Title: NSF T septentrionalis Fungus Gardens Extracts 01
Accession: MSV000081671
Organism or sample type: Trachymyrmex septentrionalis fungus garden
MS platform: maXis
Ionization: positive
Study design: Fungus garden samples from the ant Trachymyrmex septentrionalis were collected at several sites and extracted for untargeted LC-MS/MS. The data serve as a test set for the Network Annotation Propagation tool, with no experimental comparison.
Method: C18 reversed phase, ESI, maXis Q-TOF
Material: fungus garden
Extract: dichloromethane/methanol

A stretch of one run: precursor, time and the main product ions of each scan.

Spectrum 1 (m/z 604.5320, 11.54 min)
177.1655 10.27
219.0934 10.79
233.1510 12.24
327.3218 11.58
348.2946 18.03
350.2896 11.98
396.1595 11.71
601.5430 10.13
602.5704 11.18
604.5286 100.00

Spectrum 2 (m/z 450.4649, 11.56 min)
211.0557 7.98
248.0882 12.26
348.3289 8.67
365.6921 3.93
368.3909 100.00
369.3974 29.37
370.3911 6.48
391.2094 7.75
404.3058 11.91
450.4701 63.33

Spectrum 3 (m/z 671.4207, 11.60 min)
215.0495 8.76
310.3072 9.41
396.3931 12.37
484.1191 15.72
494.4374 9.92
557.3819 9.02
558.4717 10.57
604.5367 9.80
668.4438 13.40
671.4244 100.00

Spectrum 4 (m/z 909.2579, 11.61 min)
239.0983 42.99
299.0632 48.54
342.0167 36.84
355.0736 100.00
429.0900 66.65
430.0864 39.48
431.0834 29.25
626.2734 40.21
627.2784 41.38
905.5610 30.13

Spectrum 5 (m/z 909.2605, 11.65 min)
221.0831 34.89
225.0454 38.38
299.0609 78.71
355.0714 100.00
356.0691 48.19
359.0263 59.57
429.0859 66.55
626.2704 45.29
887.5584 48.19
905.5727 48.78

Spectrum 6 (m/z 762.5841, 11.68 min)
243.1685 24.90
429.3055 22.53
448.2661 21.94
606.4692 29.25
650.4677 28.47
706.6174 38.75
759.5416 27.47
760.5605 21.74
760.6282 23.32
762.5836 100.00

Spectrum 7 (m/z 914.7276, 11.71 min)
240.1097 20.89
307.2653 100.00
308.2671 31.86
309.2811 97.61
537.2393 20.15
588.2671 18.96
632.2557 53.17
747.5056 20.15
910.5487 40.60
911.5559 21.34

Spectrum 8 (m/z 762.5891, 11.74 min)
235.2128 14.05
237.1181 14.54
354.1951 13.40
380.2238 14.05
421.2715 15.20
436.2780 15.03
492.3309 19.60
538.3439 18.30
651.4631 16.50
762.5911 100.00

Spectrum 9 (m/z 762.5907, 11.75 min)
288.1364 17.20
492.3314 16.60
504.4375 17.59
577.5206 19.37
591.2495 15.61
650.4532 32.62
678.5541 17.20
706.6443 21.55
760.3978 16.00
762.5833 100.00

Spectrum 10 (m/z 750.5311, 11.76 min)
184.0043 33.74
187.0659 10.17
297.2212 11.65
333.2565 9.77
483.2733 10.17
494.3050 11.11
579.3407 11.11
747.5784 9.91
748.5295 10.44
750.5256 100.00

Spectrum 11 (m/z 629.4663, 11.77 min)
180.9969 16.66
225.0470 18.15
265.2057 32.79
293.0957 24.26
299.0636 19.63
349.1651 24.82
350.1592 19.08
489.3125 19.45
627.5833 15.73
629.4614 100.00

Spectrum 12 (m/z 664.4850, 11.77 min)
268.2645 25.39
301.0565 36.33
313.2679 15.70
453.2094 16.05
523.4673 100.00
524.4785 53.27
525.1697 15.34
633.3896 20.81
661.5334 24.34
662.4587 18.16

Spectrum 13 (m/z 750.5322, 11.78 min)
184.0039 17.24
186.0012 8.56
198.0811 10.68
212.1598 9.83
299.1615 7.82
353.2359 7.71
472.3584 7.93
713.6047 8.14
747.5762 8.35
750.5231 100.00

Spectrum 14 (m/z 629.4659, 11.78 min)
265.1959 22.27
285.0195 13.20
299.0765 17.44
349.1480 15.32
362.0406 13.76
433.2392 18.30
489.3110 54.74
490.3081 22.69
627.5695 13.20
629.4595 100.00

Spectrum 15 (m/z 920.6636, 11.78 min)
215.1663 43.90
264.1815 79.43
273.2005 54.43
274.2143 52.23
309.2789 100.00
425.3080 57.78
482.3681 46.65
505.4144 49.44
917.6285 66.67
920.6533 43.90

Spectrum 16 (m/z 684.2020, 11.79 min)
225.0438 60.45
281.0512 21.03
299.0601 24.60
341.0193 38.84
355.0689 38.72
356.0751 25.56
359.0278 100.00
360.0293 56.20
429.0834 32.32
523.4671 20.63

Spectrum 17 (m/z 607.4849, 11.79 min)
179.1398 8.83
215.0495 69.14
237.0927 12.81
271.1101 100.00
272.1098 19.85
289.1152 15.11
338.3055 12.29
533.4740 16.65
605.4404 19.59
605.5089 12.81

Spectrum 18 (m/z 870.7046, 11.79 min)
299.2552 14.64
307.2638 100.00
309.2804 61.77
310.2809 24.22
331.1064 10.24
354.3113 10.36
591.2631 12.70
593.2668 18.79
809.4670 18.65
810.4646 14.89

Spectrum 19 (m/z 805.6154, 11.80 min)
683.4189 30.13
684.4175 30.71
685.4266 9.95
709.4288 12.71
710.4568 14.23
711.4498 14.23
787.4895 29.27
788.4766 26.22
789.4893 9.59
805.6182 100.00

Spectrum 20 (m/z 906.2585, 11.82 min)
355.0710 56.35
356.0703 33.84
359.0317 49.46
537.2227 37.16
613.2488 44.14
625.2684 49.71
626.2689 46.29
631.2566 100.00
632.2586 41.65
903.5686 29.93

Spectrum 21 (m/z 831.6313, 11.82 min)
239.1095 6.23
308.2689 6.77
309.2780 9.58
332.1253 8.10
482.3650 6.08
550.2755 6.08
701.4644 6.46
771.5882 6.38
772.5998 6.23
831.6298 100.00

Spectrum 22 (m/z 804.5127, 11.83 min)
557.2907 14.10
558.2850 13.24
580.3699 14.70
605.3657 14.78
683.4249 100.00
684.4335 36.74
709.4402 15.47
710.4471 24.95
787.4879 74.12
788.4897 35.13

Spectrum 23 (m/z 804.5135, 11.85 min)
557.2756 37.11
558.2800 30.59
661.3544 20.96
683.4221 100.00
684.4248 51.66
709.4413 46.34
710.4384 13.84
787.4877 98.10
788.4899 42.02
789.4777 17.75

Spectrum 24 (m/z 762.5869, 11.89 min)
171.0029 7.51
184.0770 9.75
441.1748 7.06
538.3468 10.88
577.5148 7.71
618.7437 6.66
650.4657 11.73
651.4493 7.84
758.5619 6.99
762.5897 100.00

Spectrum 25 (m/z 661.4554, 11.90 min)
224.0788 15.76
245.2235 15.58
264.1222 16.27
301.0566 27.91
523.4788 67.97
524.4904 16.27
551.3312 20.03
591.5007 100.00
592.4940 52.05
603.5004 35.79

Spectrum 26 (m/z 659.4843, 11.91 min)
203.1233 8.69
219.1726 15.32
287.1923 9.77
321.2309 11.34
438.9931 8.08
495.2722 11.58
591.4927 100.00
592.4963 52.49
603.5052 7.48
657.5741 10.38

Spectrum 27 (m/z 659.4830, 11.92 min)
239.1010 6.96
293.9689 6.25
495.4534 6.32
521.4601 6.46
591.4952 100.00
592.4977 48.36
593.4912 15.27
603.5019 6.04
656.4918 6.04
657.5141 11.51

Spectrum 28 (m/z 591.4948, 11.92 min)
199.1432 14.90
285.1819 15.66
461.1811 12.83
514.2836 11.51
535.3782 9.44
540.4152 10.75
560.7997 13.02
576.5022 11.70
589.5459 10.57
591.4910 100.00

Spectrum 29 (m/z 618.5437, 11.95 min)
273.2058 9.38
283.2638 9.97
326.3148 8.89
327.3015 9.08
343.1348 9.77
348.2926 14.71
453.2405 7.80
477.3125 7.80
615.5818 8.19
618.5473 100.00

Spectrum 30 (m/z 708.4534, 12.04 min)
287.1983 6.05
342.7138 7.92
401.2064 13.88
466.2282 15.89
591.5000 15.84
705.4364 8.59
705.5172 5.16
706.1472 5.96
706.4838 13.17
708.4573 100.00

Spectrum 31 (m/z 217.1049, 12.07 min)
174.1014 14.17
187.1213 7.63
217.1052 100.00

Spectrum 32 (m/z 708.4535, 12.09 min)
287.1979 4.21
401.2075 15.16
452.2069 3.24
466.2341 7.93
549.4860 4.28
571.4778 6.22
706.1495 5.35
706.5008 5.75
706.8104 3.97
708.4553 100.00

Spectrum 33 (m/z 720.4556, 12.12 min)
401.2087 6.19
413.2006 6.63
423.1982 5.85
466.2324 6.94
478.2262 7.24
549.4781 10.52
551.5026 9.94
583.4753 5.75
717.4429 9.22
720.4542 100.00

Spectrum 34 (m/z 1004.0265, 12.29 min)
307.9433 13.49
350.9663 15.14
369.2124 18.91
382.8549 15.78
729.2266 14.48
776.2453 16.11
792.0527 12.17
883.1913 14.31
889.7350 15.47
943.9980 100.00

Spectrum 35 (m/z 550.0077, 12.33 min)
267.9960 69.19
351.3216 93.85
354.3379 100.00
376.3857 65.77
395.4753 61.62
411.1042 66.46
421.5095 91.11
426.7708 63.72
464.7766 76.71
481.7750 76.71

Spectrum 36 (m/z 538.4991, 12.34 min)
250.9331 88.67
330.7991 62.65
335.7794 100.00
416.2032 55.32
418.6778 62.01
428.0885 89.36
433.4821 56.69
446.7969 60.64
454.4119 64.65
483.1940 72.02

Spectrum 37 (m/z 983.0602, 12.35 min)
422.8290 7.76
478.9163 8.37
725.7247 9.78
745.9503 9.98
825.8276 12.90
854.4462 9.78
887.9882 8.67
922.0083 100.00
923.0020 28.74
937.3799 7.46

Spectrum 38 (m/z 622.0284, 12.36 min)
301.8239 11.46
363.9928 12.08
385.4413 14.20
404.1815 12.21
411.7379 12.08
450.7952 14.82
464.1768 14.32
484.7779 13.20
540.0165 17.19
622.0318 100.00

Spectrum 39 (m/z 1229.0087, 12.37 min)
215.0027 16.16
306.2858 15.41
444.1504 12.24
828.8024 11.93
921.9775 24.48
923.0666 13.44
975.0406 11.78
988.6148 27.95
1102.0974 12.38
1228.9989 100.00

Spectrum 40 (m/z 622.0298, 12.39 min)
309.8434 13.01
331.9451 12.60
415.9563 10.96
416.1937 15.76
422.7695 13.15
440.7216 11.23
477.9957 17.94
478.9773 11.10
540.0138 28.91
622.0239 100.00

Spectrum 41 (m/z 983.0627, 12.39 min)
232.9859 10.97
295.0970 9.17
468.8275 10.61
674.6346 9.29
747.9178 14.36
897.2155 10.38
922.0132 100.00
922.9905 14.23
923.0359 16.77
943.9768 13.64

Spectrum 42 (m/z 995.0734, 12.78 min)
132.9564 11.30
355.8701 6.61
644.7537 8.65
671.7855 8.89
673.7026 6.85
747.7219 9.14
808.7676 6.73
922.0160 100.00
923.0061 22.96
955.9490 7.81

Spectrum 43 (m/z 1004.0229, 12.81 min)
295.1175 14.53
405.3953 13.38
493.5426 18.27
498.7935 11.80
662.8300 11.36
734.4984 12.37
760.6431 12.37
922.0096 13.53
941.8664 12.08
943.9894 100.00

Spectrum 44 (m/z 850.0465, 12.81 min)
434.7955 6.02
473.9372 6.77
516.2662 6.30
520.8372 6.67
530.8043 5.92
675.9828 6.11
682.9858 8.93
807.9982 100.00
808.9978 38.06
835.0018 6.39

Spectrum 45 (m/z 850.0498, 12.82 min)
251.1233 5.61
331.8085 7.74
432.1171 5.61
590.8240 7.25
620.1724 6.48
652.6948 6.87
670.6935 6.87
672.9984 12.48
808.0013 100.00
808.9993 13.24

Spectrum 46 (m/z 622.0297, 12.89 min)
253.2509 10.99
396.8922 7.51
406.0711 7.05
458.9913 6.41
483.7843 7.97
496.9520 9.80
517.9916 6.68
540.0046 20.14
558.0095 13.92
622.0254 100.00

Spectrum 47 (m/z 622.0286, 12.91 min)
187.0216 11.40
332.0266 9.07
357.0490 8.72
390.4095 11.28
435.9531 8.61
460.8132 9.42
471.0732 10.00
487.8994 10.00
540.0150 11.86
622.0286 100.00

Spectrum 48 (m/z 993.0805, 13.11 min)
423.4632 13.51
439.9277 11.61
652.5764 13.70
699.7269 10.22
718.6813 12.48
736.6171 11.44
767.6630 15.25
788.7227 9.70
855.7289 11.44
922.0159 100.00

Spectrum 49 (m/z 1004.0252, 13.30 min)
559.5073 7.62
566.0439 8.76
676.1221 12.35
721.0130 10.06
767.4135 9.63
922.0540 7.62
943.9944 100.00
944.9744 7.76
945.0367 10.78
988.2487 10.35

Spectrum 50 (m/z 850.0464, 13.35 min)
543.9520 6.17
544.8122 6.06
585.8356 6.85
586.8378 10.44
644.6481 7.52
736.5162 9.09
750.7478 8.53
807.9991 100.00
809.0012 35.01
850.0510 8.08

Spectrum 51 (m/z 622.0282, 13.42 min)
312.9727 11.77
327.9630 12.01
339.3914 9.31
416.0009 11.27
416.9744 11.64
456.0113 12.99
478.0110 9.68
540.0123 27.44
549.2040 9.44
622.0318 100.00

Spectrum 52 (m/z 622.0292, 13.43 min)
302.8754 11.16
306.7549 9.94
330.9599 11.54
365.9292 10.92
370.9000 8.71
445.0446 18.53
495.2563 10.31
496.7316 11.90
540.0065 10.55
622.0298 100.00

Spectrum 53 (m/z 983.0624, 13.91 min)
613.8637 14.33
677.7734 10.66
678.6045 9.09
682.7567 14.16
696.8160 9.27
734.5773 9.09
744.6234 8.92
790.0226 11.19
922.0096 100.00
924.0023 11.71

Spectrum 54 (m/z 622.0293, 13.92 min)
240.9047 13.24
364.0149 14.87
403.9193 17.03
411.8953 17.43
472.4436 15.94
478.9919 11.49
487.5965 11.62
489.9249 11.62
540.0076 40.55
622.0262 100.00

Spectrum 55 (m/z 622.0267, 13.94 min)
229.0049 7.56
316.8926 8.15
333.9546 8.38
467.8854 7.20
475.9893 8.38
481.9557 7.67
514.7712 6.85
540.0235 11.57
605.9368 7.32
622.0274 100.00
